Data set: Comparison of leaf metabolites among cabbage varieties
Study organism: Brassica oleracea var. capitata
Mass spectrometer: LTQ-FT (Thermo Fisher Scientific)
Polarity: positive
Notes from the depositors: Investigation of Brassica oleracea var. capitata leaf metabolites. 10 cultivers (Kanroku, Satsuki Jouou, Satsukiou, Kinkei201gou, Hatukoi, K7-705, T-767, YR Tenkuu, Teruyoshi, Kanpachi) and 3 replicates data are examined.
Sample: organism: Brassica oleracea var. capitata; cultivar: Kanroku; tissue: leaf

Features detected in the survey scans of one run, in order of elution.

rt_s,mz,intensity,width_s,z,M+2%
804,470.357,2.7e4,35,-,-
804,325.139,2.6e4,13,-,-
804,249.201,5.2e3,25,-,-
806,235.176,2.9e4,66,-,-
806,268.061,1.2e4,25,-,-
806,198.185,1.0e4,13,-,-
808,236.184,3.8e4,35,-,-
808,1146.752,2.7e4,117,-,-
808,1495.759,8.9e3,36,-,-
808,811.877,6.8e3,75,-,-
810,224.185,1.3e4,18,-,-
810,1140.654,1.0e4,38,-,-
810,173.128,8.1e3,35,-,-
810,199.029,7.3e3,11,-,-
812,506.186,2.1e4,15,-,-
812,381.035,2.0e4,42,-,-
812,471.148,2.0e4,9,-,-
812,294.263,7.7e3,13,-,-
814,489.160,2.6e4,13,-,-
814,195.087,6.8e3,13,-,-
814,267.236,6.0e3,42,-,-
817,286.139,9.2e3,15,-,-
817,1104.703,5.6e3,17,-,-
819,541.281,1.9e4,33,-,-
819,613.211,7.7e3,44,-,-
821,551.351,2.2e4,106,2,-
821,1119.648,1.0e4,86,-,-
823,325.132,2.7e4,18,-,-
823,360.132,2.5e4,10,-,-
823,195.087,6.6e3,15,-,-
825,324.206,9.5e3,26,-,-
827,391.284,1.1e4,11,-,-
827,810.453,7.9e3,64,-,-
827,611.263,5.8e3,69,-,-
830,328.160,3.8e4,11,-,-
830,235.183,2.7e4,9,1,-
830,320.134,1.4e4,26,-,-
832,247.128,1.6e4,6,-,-
832,224.185,1.4e4,24,-,-
834,379.029,6.0e3,33,-,-
836,379.038,4.7e4,129,1,-
836,1147.756,2.2e4,115,-,-
836,249.206,1.5e4,44,-,-
836,818.912,1.3e4,51,-,-
836,266.228,6.6e3,109,-,-
836,613.211,6.3e3,19,-,-
836,1118.764,6.2e3,38,-,-
836,540.593,5.0e3,39,-,-
838,380.037,1.1e4,66,-,-
838,274.006,1.1e4,28,-,-
838,324.206,9.9e3,8,-,-
838,224.012,6.7e3,29,-,-
840,382.029,1.3e4,24,-,-
840,610.305,6.9e3,69,-,-
840,207.159,6.3e3,30,-,-
843,428.191,1.3e4,11,-,-
843,413.200,1.2e4,7,-,-
843,834.407,1.1e4,56,-,-
843,391.284,9.0e3,13,-,-
845,195.087,9.2e3,26,-,-
845,519.170,7.4e3,17,-,-
845,222.037,5.3e3,13,-,-
847,381.035,2.1e4,22,-,-
847,224.186,1.5e4,20,-,-
847,294.264,1.1e4,24,-,-
847,1118.645,1.1e4,83,-,-
849,266.232,3.8e4,124,-,-
849,267.097,2.3e4,13,-,-
849,611.276,5.8e3,13,-,-
851,328.088,2.7e4,11,-,-
851,310.077,1.5e4,26,-,-
851,442.098,1.4e4,11,-,-
851,489.144,8.4e3,19,-,-
851,489.153,7.0e3,12,-,-
853,471.149,1.1e4,10,-,-
853,612.289,7.8e3,43,-,-
853,1104.706,7.6e3,27,-,-
853,640.286,5.8e3,22,-,-
855,337.160,2.1e4,13,-,-
855,834.909,4.6e3,15,-,-
858,266.233,2.8e4,17,-,-
858,308.000,1.1e4,65,-,-
858,308.269,6.9e3,34,-,-
860,470.356,2.2e4,44,-,-
860,320.134,1.9e4,17,-,-
860,320.127,5.1e3,16,-,-
862,474.106,2.0e4,8,-,-
862,1148.758,1.1e4,34,-,-
862,252.217,6.3e3,24,-,-
864,337.160,3.6e4,12,-,-
864,381.035,2.1e4,10,-,-
864,391.284,9.0e3,31,-,-
864,173.128,7.7e3,25,-,-
864,143.118,5.9e3,12,-,-
866,428.191,3.3e4,10,-,-
866,818.412,1.8e4,37,-,-
866,657.264,6.5e3,31,-,-
868,641.270,1.2e4,163,-,-
868,198.185,1.1e4,29,-,-
868,195.088,1.0e4,25,-,-
868,428.179,9.5e3,8,-,-
869,540.946,3.5e4,112,-,-
869,385.106,1.0e4,10,-,-
869,376.019,5.0e3,23,-,-
872,654.238,2.1e4,14,-,-
874,482.089,1.8e4,14,-,-
876,630.141,2.3e4,19,-,-
879,208.113,2.4e4,10,-,-
881,684.249,3.0e4,13,-,-
881,414.284,2.9e4,8,-,-
881,469.339,7.7e3,103,-,-
884,810.874,3.5e4,272,-,-
884,308.000,1.3e4,32,-,-
884,610.296,9.4e3,36,-,-
887,1104.706,6.7e3,9,-,-
889,224.185,1.7e4,27,-,-
889,471.089,1.6e4,7,-,-
889,195.087,8.2e3,11,-,-
891,385.106,2.9e4,8,-,-
893,382.029,1.6e4,32,-,-
893,810.953,5.5e3,31,-,-
895,540.946,3.4e4,45,-,-
895,429.132,2.7e4,8,-,-
895,294.263,1.4e4,10,-,-
895,274.006,8.5e3,46,-,-
898,1118.641,8.3e3,16,-,-
901,536.197,3.6e4,10,-,-
901,249.206,1.4e4,20,-,-
901,309.997,1.3e4,63,-,-
903,382.029,1.5e4,11,-,-
903,221.092,1.1e4,11,-,-
905,381.035,2.3e4,39,-,-
905,224.185,1.2e4,19,-,-
905,308.000,1.1e4,26,-,-
905,391.284,9.9e3,38,-,-
905,613.210,8.6e3,13,-,-
907,541.280,1.6e4,73,-,-
907,220.117,1.4e4,11,-,-
907,1125.683,1.0e4,33,-,-
907,812.420,8.8e3,20,-,-
907,1118.763,5.6e3,25,-,-
908,1139.652,1.5e4,79,-,-
908,412.196,1.1e4,8,-,-
908,1121.731,9.6e3,19,-,-
908,223.528,7.5e3,16,-,-
908,207.159,6.6e3,26,-,-
911,294.264,1.2e4,19,-,-
911,223.530,9.7e3,16,-,-
911,195.088,8.4e3,26,-,-
911,267.236,6.3e3,50,-,-
911,611.213,4.9e3,10,-,-
913,354.070,3.0e4,10,-,-
913,318.154,2.8e4,5,-,-
913,746.234,1.7e4,12,-,-
913,379.043,6.1e3,14,-,-
915,354.076,4.1e4,15,-,-
916,236.184,4.9e4,93,-,-
916,266.232,3.9e4,54,-,-
916,318.154,3.4e4,7,-,-
916,470.356,2.4e4,41,-,-
916,380.028,2.1e4,136,-,-
916,382.029,1.5e4,24,-,-
916,612.288,6.5e3,16,-,-
918,495.113,1.2e4,40,-,-
918,493.116,1.1e4,24,-,-
918,610.305,6.8e3,94,-,-
918,609.234,6.0e3,45,-,-
920,506.186,1.6e4,11,-,-
922,472.216,3.3e4,11,-,-
922,376.042,3.2e4,20,-,-
922,199.029,9.3e3,31,-,-
925,503.187,2.7e4,9,-,-
925,810.452,8.0e3,35,-,-
927,249.206,1.7e4,25,-,-
927,346.095,1.4e4,12,-,-
927,224.012,7.7e3,29,-,-
929,223.525,6.0e3,12,-,-
931,224.185,1.7e4,29,-,-
931,158.081,1.1e4,12,-,-
931,626.279,5.3e3,14,-,-
933,1146.752,2.9e4,97,-,-
933,198.185,1.2e4,14,-,-
933,818.396,7.7e3,31,-,-
934,540.612,4.7e4,113,-,-
934,1148.759,1.2e4,35,-,-
934,613.211,7.5e3,22,-,-
936,199.108,1.4e4,15,-,-
936,607.265,1.3e4,23,-,-
936,834.407,1.1e4,16,2,-
936,377.046,5.6e3,22,-,-
939,640.286,1.2e4,16,-,-
943,378.039,3.3e4,68,-,-
943,442.207,2.6e4,11,-,-
943,516.243,1.3e4,6,-,-
943,249.206,1.3e4,8,-,-
943,812.419,9.7e3,21,-,-
945,609.292,3.6e4,392,-,-
945,1147.756,1.9e4,74,-,-
945,224.185,1.8e4,19,-,-
945,294.264,1.2e4,49,-,-
945,612.289,7.6e3,53,-,-
945,223.529,7.0e3,20,-,-
947,818.412,1.8e4,137,-,-
947,609.234,7.0e3,60,-,-
947,579.270,5.5e3,21,-,-
949,810.398,4.7e4,190,-,-
949,811.440,6.3e3,22,-,-
951,382.029,1.6e4,20,-,-
951,199.029,5.5e3,22,-,-
954,381.035,2.2e4,21,-,-
954,551.351,2.2e4,81,-,-
954,610.274,1.8e4,42,-,-
954,1102.622,8.2e3,69,-,-
954,540.593,6.5e3,27,-,-
956,379.029,8.0e3,186,-,-
958,256.175,3.6e4,8,-,-
958,284.206,3.1e4,6,-,-
958,256.174,1.3e4,11,-,-
960,392.148,2.7e4,21,-,-
960,811.402,2.5e4,10,-,-
960,427.083,1.2e4,16,-,-
960,380.038,1.2e4,19,-,-
960,274.006,9.0e3,31,-,-
960,195.087,8.2e3,19,-,-
960,223.529,7.8e3,38,-,-
962,382.029,1.8e4,31,-,-
962,1118.645,1.5e4,105,-,-
962,249.206,1.5e4,12,-,-
964,540.946,3.3e4,66,-,-
964,391.284,1.1e4,75,-,-
967,224.185,1.3e4,10,-,-
967,1140.653,8.8e3,29,-,-
967,607.264,6.8e3,33,-,-
967,223.526,5.9e3,29,-,-
969,470.357,2.3e4,47,-,-
969,392.138,8.4e3,14,-,-
969,378.017,6.2e3,56,-,-
970,532.159,2.2e4,10,-,-
970,382.031,1.2e4,6,-,-
970,611.263,5.8e3,20,-,-
970,266.235,4.8e3,14,-,-
972,381.035,2.1e4,12,-,-
972,380.022,1.8e4,109,-,-
974,376.042,3.4e4,51,-,-
974,198.185,9.5e3,13,-,-
976,342.176,4.4e4,9,-,-
976,1119.648,9.7e3,110,1,-
978,378.039,3.5e4,35,-,-
978,470.356,2.0e4,20,-,-
978,224.185,1.9e4,24,-,-
978,267.236,5.2e3,18,-,-
981,811.919,2.8e4,326,-,-
981,324.207,1.0e4,24,-,-
981,493.116,9.7e3,45,-,-
981,376.019,5.9e3,13,-,-
983,551.351,2.3e4,15,-,-
983,198.185,1.1e4,26,-,-
983,195.088,7.2e3,20,-,-
985,448.191,3.9e4,9,-,-
985,249.206,1.5e4,30,-,-
985,834.408,7.8e3,9,-,-
985,657.265,6.5e3,12,-,-
985,626.278,5.1e3,9,-,-
987,381.035,2.1e4,12,-,-
987,224.012,6.7e3,27,-,-
989,610.274,1.5e4,28,-,-
989,810.938,1.5e4,18,-,-
989,811.902,1.2e4,37,-,-
990,372.127,2.7e4,12,-,-
990,382.029,2.0e4,56,-,-
992,818.369,6.6e3,35,-,-
995,726.190,1.5e4,10,-,-
997,963.376,3.5e4,13,1,-
997,733.156,1.8e4,11,-,-
997,372.119,1.2e4,13,-,-
997,963.317,6.6e3,13,-,-
998,355.109,2.7e4,11,-,-
998,987.462,2.5e4,13,2,-
998,355.086,1.0e4,8,-,-
1000,294.264,1.3e4,20,-,-
1000,613.211,5.4e3,13,-,-
1000,377.047,5.3e3,19,-,-
1002,633.202,2.7e4,10,-,-
1002,324.207,9.4e3,24,-,-
1002,195.087,6.3e3,12,-,-
1004,266.232,4.2e4,67,-,-
1004,811.877,6.2e3,20,-,-
1006,811.400,1.8e4,38,-,-
1006,235.173,5.4e3,26,-,-
1008,810.373,3.9e4,407,-,-
1008,381.035,2.3e4,35,-,-
1008,551.351,2.1e4,16,2,-
1008,818.913,1.5e4,16,-,-
1010,1146.753,2.3e4,13,1,-
1010,199.029,8.1e3,42,-,-
1010,610.305,5.8e3,20,-,-
1012,810.453,8.4e3,45,-,-
1012,612.289,7.0e3,19,-,-
1012,540.593,6.6e3,14,-,-
1012,607.263,5.9e3,12,-,-
1016,1123.677,4.8e4,25,1,31
1016,495.114,1.1e4,8,-,-
1016,610.296,9.2e3,12,-,-
1018,610.273,1.5e4,20,-,-
1020,300.201,2.9e4,8,-,-
1023,370.112,3.1e4,21,-,-
1025,468.089,2.5e4,12,-,-
1025,206.097,1.7e4,11,-,-
1025,308.000,1.5e4,82,-,-
1025,379.044,6.2e3,46,-,-
1027,1495.769,2.4e4,17,-,-
1028,376.042,3.8e4,40,-,-
1028,223.530,1.5e4,26,-,-
1028,143.118,7.7e3,53,-,-
1030,249.206,2.4e4,11,-,-
1032,1265.233,3.6e4,8,-,-
1032,555.053,3.0e4,18,-,-
1032,914.103,2.2e4,8,-,-
1032,834.183,1.9e4,10,-,-
1032,834.153,1.7e4,12,-,-
1032,369.095,1.3e4,12,-,-
1032,817.097,8.3e3,8,-,-
1032,249.202,8.1e3,8,-,-
1034,498.169,2.7e4,8,-,-
1034,249.206,2.5e4,11,-,-
1034,198.185,2.1e4,35,-,-
1034,931.127,1.5e4,10,-,-
1034,467.105,1.5e4,10,-,-
1034,957.110,1.2e4,8,-,-
1034,931.160,1.2e4,14,-,-
1037,544.014,4.5e4,20,-,-
1037,1074.369,1.7e4,12,-,-
1037,198.185,1.3e4,14,-,-
1037,483.132,1.1e4,14,-,-
1039,1034.446,2.9e4,20,2,-
1039,483.106,2.0e4,23,-,-
1039,483.135,5.6e3,10,-,-
1043,224.185,1.2e4,15,-,-
1043,541.280,1.1e4,31,-,-
1043,610.306,7.0e3,16,-,-
1045,810.954,7.0e3,58,-,-
1045,811.878,5.8e3,25,-,-
1047,469.353,3.1e4,11,-,-
1047,610.274,1.3e4,17,-,-
1050,266.232,4.4e4,75,1,-
1050,1146.753,2.2e4,15,-,-
1050,551.351,2.0e4,47,-,-
1050,611.261,8.8e3,11,-,-
1052,381.035,2.1e4,19,-,-
1052,420.150,1.3e4,8,-,-
1054,294.264,1.2e4,59,-,-
1054,195.087,7.4e3,17,-,-
1055,309.997,1.4e4,21,-,-
1055,607.264,9.0e3,32,-,-
1055,1101.768,5.3e3,32,-,-
1057,224.185,1.3e4,10,-,-
1057,495.114,1.3e4,16,-,-
1057,493.117,1.2e4,28,-,-
1057,235.173,4.7e3,43,-,-
1059,1125.684,1.3e4,25,-,-
1059,236.092,1.2e4,9,-,-
1059,377.046,6.6e3,38,-,-
1061,290.148,2.7e4,9,-,-
1061,382.029,1.9e4,23,-,-
1061,378.016,4.9e3,35,-,-
1064,434.202,2.8e4,7,-,-
1064,876.259,2.7e4,11,-,-
1066,834.407,1.1e4,18,-,-
1068,1140.654,1.2e4,17,-,-
1068,811.440,7.8e3,41,-,-
1068,469.339,7.8e3,44,-,-
1070,382.029,1.7e4,13,-,-
1070,1118.765,5.6e3,26,-,-
1074,469.353,4.0e4,36,-,-
1074,470.356,2.3e4,56,-,-
1074,811.401,2.3e4,70,-,-
1074,531.171,1.6e4,7,-,-
1074,551.853,1.4e4,71,-,-
1074,549.181,1.1e4,9,-,-
1077,199.029,9.7e3,47,-,-
1077,818.897,6.1e3,21,-,-
1079,294.263,9.5e3,13,-,-
1081,376.042,3.3e4,50,-,-
1081,249.206,1.8e4,39,-,-
1081,1139.651,1.4e4,70,-,-
1081,612.289,8.3e3,15,-,-
1081,614.204,6.8e3,15,-,-
1083,1146.752,2.8e4,30,1,-
1083,381.035,2.4e4,28,-,-
1083,143.118,4.9e3,13,-,-
1086,378.039,4.1e4,47,-,-
1086,540.593,4.9e3,11,-,-
1088,541.280,1.4e4,37,-,-
1091,469.353,4.0e4,30,-,-
1091,381.035,2.6e4,41,-,-
1091,607.264,1.2e4,16,-,-
1091,199.029,8.9e3,20,-,-
1091,810.453,8.1e3,59,-,-
1091,609.235,6.5e3,39,-,-
1091,1118.795,5.2e3,26,-,-
